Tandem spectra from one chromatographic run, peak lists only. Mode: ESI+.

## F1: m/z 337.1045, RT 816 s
97.102|10
139.968|7
167.071|10
171.193|9
195.088|10
211.091|9
221.115|11
224.198|8
239.126|10
278.188|9
281.259|6
287.078|10
296.176|17
299.160|9
315.173|8
321.139|9
321.312|7
335.149|7
335.174|17
335.246|11
335.345|9
337.101|100

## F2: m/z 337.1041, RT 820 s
85.098|13
156.137|9
161.079|13
163.144|12
165.047|8
167.107|9
179.183|11
184.193|5
195.179|9
198.177|15
221.095|7
221.118|8
225.132|11
241.256|11
281.131|11
289.124|9
293.113|11
299.163|8
300.101|14
335.168|18
337.106|100

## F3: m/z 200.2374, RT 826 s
133.076|6
147.083|4
159.943|4
161.074|4
196.980|5
200.237|100

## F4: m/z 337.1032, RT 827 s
85.100|10
139.150|6
153.161|7
158.071|7
161.142|13
169.152|4
198.163|7
223.076|8
225.113|8
279.293|11
303.302|7
326.911|13
334.985|7
335.194|17
335.278|7
337.106|100

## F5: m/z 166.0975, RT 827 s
95.059|7
124.084|39
125.081|16
126.077|5
126.094|7
148.065|7
148.086|7
150.100|6
151.071|10
166.095|100

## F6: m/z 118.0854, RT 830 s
115.962|4
118.086|100

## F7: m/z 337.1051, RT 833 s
123.080|6
142.993|4
179.128|5
186.113|6
190.156|3
229.150|8
291.164|6
293.116|6
296.335|8
319.288|6
321.256|4
335.117|6
335.181|10
337.104|100

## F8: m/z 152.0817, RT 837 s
123.086|13
126.052|12
126.108|9
134.056|7
135.101|9
152.081|100

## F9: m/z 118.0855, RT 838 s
100.079|6
118.085|100

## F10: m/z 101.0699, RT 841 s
89.001|9
98.003|17
101.070|100

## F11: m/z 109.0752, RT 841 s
108.080|8
109.055|5
109.076|100
109.099|4

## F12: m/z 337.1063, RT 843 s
86.060|7
124.086|9
154.172|12
177.129|8
213.140|6
221.114|8
224.130|7
277.167|11
281.963|9
297.151|9
308.107|11
319.283|7
335.198|8
337.102|100

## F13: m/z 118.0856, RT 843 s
116.971|6
117.147|5
117.958|6
117.978|14
118.063|10
118.086|100

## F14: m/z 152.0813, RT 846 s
108.066|6
110.058|8
110.078|7
133.079|10
135.926|5
152.084|100

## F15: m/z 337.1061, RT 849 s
151.903|11
206.193|11
209.090|11
213.113|8
237.116|11
252.106|16
255.126|8
279.130|7
312.971|6
317.133|14
320.173|7
335.082|6
335.192|23
335.302|13
335.338|10
337.103|100

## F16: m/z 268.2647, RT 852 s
111.115|10
189.096|11
197.089|7
226.256|15
227.097|8
228.120|5
239.149|11
249.141|6
250.101|8
251.189|12
266.244|7
268.261|100

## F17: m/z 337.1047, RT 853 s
98.070|7
128.104|10
155.101|5
171.050|15
194.087|10
221.123|12
228.057|7
244.069|6
296.150|6
299.153|8
335.185|9
335.213|11
337.103|100

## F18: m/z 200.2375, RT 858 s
140.987|11
200.237|100

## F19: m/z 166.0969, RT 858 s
80.941|6
84.040|4
121.077|3
121.983|8
123.089|4
124.087|14
125.081|23
125.101|8
126.105|5
166.100|100

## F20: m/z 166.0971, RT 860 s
123.075|6
123.098|8
124.086|47
125.078|14
125.106|4
148.082|16
149.087|4
166.100|100

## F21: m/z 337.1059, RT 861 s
89.060|7
142.114|8
151.075|7
151.097|8
152.098|10
170.127|8
176.070|6
221.113|6
230.150|9
252.109|10
269.257|8
270.284|9
272.180|8
299.153|6
335.196|22
337.103|100

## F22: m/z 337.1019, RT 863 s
100.112|60
188.082|45
192.095|55
214.101|64
221.115|26
253.123|55
295.066|69
298.082|29
299.174|52
299.782|93
300.122|40
319.250|100
321.269|52
321.323|43
335.181|95

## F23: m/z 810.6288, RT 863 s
117.091|10
131.062|8
146.982|20
163.142|9
175.130|12
184.072|100
207.180|9
207.999|41
337.275|60
339.294|14
361.270|9
389.315|15
390.308|13
605.551|14
627.534|10
669.622|16
749.501|9
751.525|18
765.565|8
806.606|10
808.579|40
810.617|45

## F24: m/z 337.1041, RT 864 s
111.119|11
122.080|6
148.087|8
211.079|7
213.125|6
226.247|10
248.249|10
294.133|6
295.166|11
299.097|6
299.225|7
323.181|6
335.068|8
335.177|5
335.307|23
337.103|100

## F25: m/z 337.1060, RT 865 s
83.089|5
116.075|9
179.109|7
202.109|8
221.115|7
223.122|8
238.082|6
276.148|4
281.168|6
291.200|9
295.188|6
296.285|4
296.323|6
321.297|6
335.136|7
335.181|6
335.220|6
335.286|9
337.104|100

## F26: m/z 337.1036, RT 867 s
136.052|10
186.146|11
205.191|10
213.153|7
221.122|7
238.046|11
278.138|8
280.271|12
296.293|13
320.139|12
335.174|11
335.324|12
337.108|100

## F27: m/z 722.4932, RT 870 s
383.140|8
439.205|14
495.266|23
496.268|8
551.328|21
552.330|6
607.393|23
608.395|6
663.452|53
664.456|25
685.435|100
686.438|30

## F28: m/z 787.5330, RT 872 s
124.086|39
125.081|28
184.073|100
185.075|6
603.534|5
605.550|37
606.556|11
663.455|6
784.612|4

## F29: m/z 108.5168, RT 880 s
87.004|100
96.011|44
97.011|17
98.012|57
106.017|32
107.012|16

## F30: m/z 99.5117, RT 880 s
78.992|9
85.951|6
87.005|17
88.001|34
89.001|16
90.947|8
96.009|10
97.008|100
98.009|22

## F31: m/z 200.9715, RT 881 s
88.968|6
116.950|5
117.978|4
133.972|5
134.013|4
137.933|6
137.963|9
138.964|8
155.974|19
159.945|20
159.968|3
165.970|5
174.989|4
177.959|20
178.948|11
178.992|5
179.988|7
182.961|13
196.974|8
200.970|100

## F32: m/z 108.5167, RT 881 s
77.998|14
86.005|18
87.003|75
88.004|7
95.012|12
96.008|100
97.008|14
98.013|18
105.013|20
106.012|6

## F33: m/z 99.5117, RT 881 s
87.004|44
88.003|22
89.003|6
90.947|5
96.008|29
97.009|100
98.007|11

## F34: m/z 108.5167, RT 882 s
86.006|9
87.003|100
95.012|7
96.008|92
97.008|6
98.013|21
99.011|5
105.013|19
106.013|5

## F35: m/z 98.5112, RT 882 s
77.998|4
86.001|5
87.003|100
88.002|12
88.991|5
90.947|17
95.011|15
96.008|72
97.009|54

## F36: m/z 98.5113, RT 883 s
77.997|6
86.005|7
87.003|100
88.002|6
90.946|8
95.010|10
96.008|100
97.009|14

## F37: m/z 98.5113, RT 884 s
86.007|8
87.003|100
90.945|7
95.010|9
96.008|100
97.008|10

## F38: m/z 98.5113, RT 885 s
87.003|68
95.011|10
96.009|100
97.009|13

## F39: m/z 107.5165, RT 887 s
74.943|16
77.001|16
86.006|39
87.004|100
88.940|12
88.952|29
92.966|19
93.002|18
95.011|38
96.009|51
99.016|24

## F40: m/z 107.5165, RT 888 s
77.000|26
86.004|92
86.026|26
86.999|26
93.021|24
95.011|100
96.009|42
97.944|14

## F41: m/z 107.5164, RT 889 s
85.989|35
86.006|100
87.003|28
88.953|55
95.009|45
97.129|17
97.952|22
98.945|31
99.018|36

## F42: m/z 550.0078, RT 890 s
115.959|17
133.970|6
259.930|5
328.980|5
463.762|5
467.777|6
469.742|5
469.801|7
472.897|5
482.750|5
505.696|10
508.957|5
525.988|7
526.993|100
527.486|20
528.003|7
528.976|10
536.999|9
538.007|9
538.490|7
539.003|6
545.961|5

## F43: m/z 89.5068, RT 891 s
77.997|5
86.005|7
87.003|100

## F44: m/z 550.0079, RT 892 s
115.958|16
133.967|4
176.993|4
319.939|4
453.955|5
525.992|4
526.991|100
527.488|20
527.985|4
537.000|6
538.499|12
539.006|6
539.492|5

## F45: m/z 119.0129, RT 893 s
78.984|68
96.011|73
97.955|76
100.949|30
103.019|95
108.957|49
109.021|65
111.961|100
112.978|59
113.984|54
115.982|54
117.007|68

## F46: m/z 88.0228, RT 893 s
77.086|11
77.949|11
77.999|42
82.997|13
86.005|100
88.023|12

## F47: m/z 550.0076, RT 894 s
115.960|10
116.959|6
129.977|5
133.971|24
247.938|7
254.974|9
264.922|5
278.868|7
286.868|5
321.915|10
429.748|6
442.182|7
525.999|23
526.994|100
527.498|33
528.000|13
528.202|6
537.002|8
538.016|6
538.495|25
539.497|7
545.951|9

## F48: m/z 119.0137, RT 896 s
76.932|53
97.988|60
105.015|100
112.979|49
113.963|43
117.014|62

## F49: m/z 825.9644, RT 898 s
153.982|6
175.992|6
183.897|6
210.009|5
254.983|9
265.951|7
284.912|11
290.006|6
312.838|7
357.906|12
437.779|5
452.970|7
460.966|7
465.958|7
579.936|7
581.894|6
581.974|7
582.945|10
711.951|6
764.167|6
822.058|8
825.967|100

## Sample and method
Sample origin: Homo sapiens
Acquired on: maXis
This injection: blank injection
Clinical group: cystic fibrosis
Material: sputum
Method: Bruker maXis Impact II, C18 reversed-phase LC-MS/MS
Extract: ethyl acetate and methanol
Study: Longitudinal CF Sputum Samples
